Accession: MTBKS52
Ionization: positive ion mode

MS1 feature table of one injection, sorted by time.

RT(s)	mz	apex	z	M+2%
1039	573.469	3.8e1	-	-
1039	716.642	3.3e1	-	-
1039	612.590	3.3e1	-	-
1039	530.436	2.5e1	-	-
1039	484.463	1.8e1	-	-
1039	738.624	1.5e1	-	-
1040	564.506	8.1e1	-	-
1040	595.542	5.8e1	-	-
1040	539.509	3.3e1	-	-
1040	556.418	2.4e1	-	-
1040	326.865	2.3e1	-	-
1040	707.664	2.1e1	-	-
1040	605.870	2.0e1	-	-
1040	500.479	2.0e1	-	-
1040	616.532	6.8e1	-	-
1040	678.643	5.1e1	-	-
1040	534.472	4.5e1	-	-
1040	487.329	3.7e1	-	-
1040	496.445	3.4e1	-	-
1040	675.612	3.1e1	-	-
1040	556.525	3.0e1	-	-
1040	442.283	3.0e1	-	-
1040	422.315	2.8e1	-	-
1040	542.534	2.8e1	-	-
1041	632.569	7.6e1	-	-
1041	582.552	7.4e1	-	-
1041	630.558	6.2e1	-	-
1041	430.896	6.2e1	-	-
1041	647.579	4.4e1	-	-
1041	704.648	4.4e1	-	-
1041	656.573	3.8e1	-	-
1041	456.294	2.3e1	-	-
1041	359.219	1.5e1	-	-
1041	575.376	1.5e1	-	-
1041	102.088	1.4e1	-	-
1041	660.599	5.8e1	-	-
1041	644.563	5.4e1	-	-
1041	672.596	5.3e1	-	-
1041	430.887	5.1e1	-	-
1041	548.486	4.9e1	-	-
1041	959.498	4.7e1	-	-
1041	586.487	4.0e1	-	-
1041	512.492	3.2e1	-	-
1041	566.859	2.5e1	-	-
1041	468.422	1.4e1	-	-
1042	602.516	6.8e1	-	-
1042	674.603	6.5e1	-	-
1042	538.506	6.2e1	-	-
1042	593.533	5.2e1	-	-
1042	536.489	4.8e1	-	-
1042	574.499	4.6e1	-	-
1042	581.549	4.5e1	-	-
1042	615.516	3.9e1	-	-
1042	490.409	1.5e1	-	-
1042	576.517	6.6e1	-	-
1042	579.522	5.0e1	-	-
1042	563.498	3.9e1	-	-
1042	633.573	3.9e1	-	-
1042	455.295	3.5e1	-	-
1042	541.503	2.9e1	-	-
1042	494.436	2.8e1	-	-
1042	525.492	2.6e1	-	-
1042	730.657	2.4e1	-	-
1042	514.507	2.2e1	-	-
1042	515.313	1.8e1	-	-
1042	433.312	1.8e1	-	-
1043	576.510	8.0e1	-	-
1043	623.595	5.3e1	-	-
1043	607.550	4.9e1	-	-
1043	498.870	2.9e1	-	-
1043	732.675	2.5e1	-	-
1043	598.604	2.2e1	-	-
1043	664.633	7.2e1	-	-
1043	605.541	5.2e1	-	-
1043	413.258	5.0e1	-	-
1043	690.642	5.0e1	-	-
1043	567.530	4.5e1	-	-
1043	651.601	4.1e1	-	-
1043	700.618	3.9e1	-	-
1043	670.578	3.5e1	-	-
1043	677.626	3.5e1	-	-
1043	684.604	3.1e1	-	-
1044	568.533	5.9e1	-	-
1044	718.664	3.5e1	-	-
1044	653.613	3.3e1	-	-
1044	537.479	2.6e1	-	-
1044	673.829	1.9e1	-	-
1044	644.560	5.9e1	-	-
1044	670.590	3.5e1	-	-
1044	643.559	2.4e1	-	-
1044	598.470	2.4e1	-	-
1045	589.507	4.4e1	-	-
1045	510.469	4.4e1	-	-
1045	575.392	3.3e1	-	-
1045	521.449	2.5e1	-	-
1045	960.488	2.4e1	-	-
1045	339.330	2.2e1	-	-
1045	609.574	4.1e1	-	-
1045	535.460	3.2e1	-	-
1045	146.983	2.9e1	-	-
1045	679.627	2.9e1	-	-
1045	556.553	2.3e1	-	-
1046	566.527	8.2e1	-	-
1046	833.403	7.6e1	-	-
1046	600.499	3.7e1	-	-
1046	539.503	3.3e1	-	-
1046	597.567	3.3e1	-	-
1046	1222.653	2.8e1	-	-
1046	533.450	2.5e1	-	-
1046	638.613	6.1e1	-	-
1046	548.480	5.3e1	-	-
1046	806.501	5.1e1	-	-
1046	1221.635	4.8e1	-	-
1046	553.518	4.2e1	-	-
1046	645.558	3.1e1	-	-
1046	706.672	2.9e1	-	-
1046	965.365	2.8e1	-	-
1046	747.360	2.4e1	-	-
1046	787.392	2.4e1	-	-
1046	695.656	2.0e1	-	-
1046	820.489	1.9e1	-	-
1047	610.584	8.3e1	-	-
1047	650.611	8.2e1	-	-
1047	546.465	3.7e1	-	-
1047	972.438	2.0e1	-	-
1047	495.443	1.8e1	-	-
1047	427.287	1.6e1	-	-
1047	562.493	6.4e1	-	-
1047	672.588	4.7e1	-	-
1047	569.543	2.8e1	-	-
1048	631.543	3.6e1	-	-
1048	700.626	3.6e1	-	-
1048	661.604	3.4e1	-	-
1048	217.098	1.8e1	-	-
1048	648.596	8.4e1	-	-
1048	618.549	8.1e1	-	-
1048	610.577	6.9e1	1	-
1048	662.618	6.5e1	1	-
1048	635.579	6.0e1	-	-
1048	591.515	5.0e1	-	-
1048	577.511	4.8e1	-	-
1048	633.559	4.2e1	-	-
1048	559.472	3.2e1	-	-
1048	487.343	2.5e1	-	-
1048	703.637	2.1e1	-	-
1049	630.554	6.1e1	-	-
1049	554.533	6.0e1	-	-
1049	601.468	5.0e1	-	-
1049	588.501	4.9e1	-	-
1049	574.483	4.9e1	-	-
1049	484.461	2.4e1	-	-
1049	960.510	2.4e1	-	-
1049	442.283	1.9e1	-	-
1049	304.293	1.5e1	-	-
1049	596.573	7.8e1	-	-
1049	624.596	7.3e1	-	-
1049	550.500	7.0e1	-	-
1049	602.514	6.7e1	-	-
1049	658.582	6.3e1	-	-
1049	536.482	6.0e1	-	-
1049	690.629	5.0e1	-	-
1049	413.253	4.4e1	-	-
1049	581.537	4.3e1	-	-
1049	686.614	4.2e1	-	-
1049	512.493	3.9e1	-	-
1049	584.556	3.8e1	-	-
1049	661.592	3.1e1	-	-
1049	670.575	2.9e1	-	-
1049	500.491	1.6e1	-	-
1049	503.400	1.4e1	-	-
1050	604.541	7.9e1	-	-
1050	540.509	6.0e1	-	-
1050	690.644	4.7e1	-	-
1050	560.484	4.7e1	-	-
1050	716.655	3.1e1	-	-
1050	532.455	2.9e1	-	-
1050	605.863	1.7e1	-	-
1050	585.590	1.4e1	-	-
1050	614.524	3.7e1	-	-
1050	362.909	3.5e1	-	-
1050	215.121	3.3e1	-	-
1050	1221.678	2.7e1	-	-
1050	182.190	2.7e1	-	-
1051	646.579	7.4e1	-	-
1051	664.615	6.4e1	-	-
1051	570.555	3.0e1	-	-
1051	525.491	2.5e1	-	-
1051	558.467	2.4e1	-	-
1051	430.886	5.0e1	-	-
1051	642.550	4.5e1	-	-
1051	702.625	4.4e1	-	-
1051	633.570	3.9e1	-	-
1051	684.583	2.9e1	-	-
1051	673.836	1.6e1	-	-
1052	616.529	5.7e1	-	-
1052	526.497	5.2e1	-	-
1052	565.504	5.1e1	-	-
1052	579.523	4.9e1	-	-
1052	600.509	4.2e1	-	-
1052	612.597	3.9e1	-	-
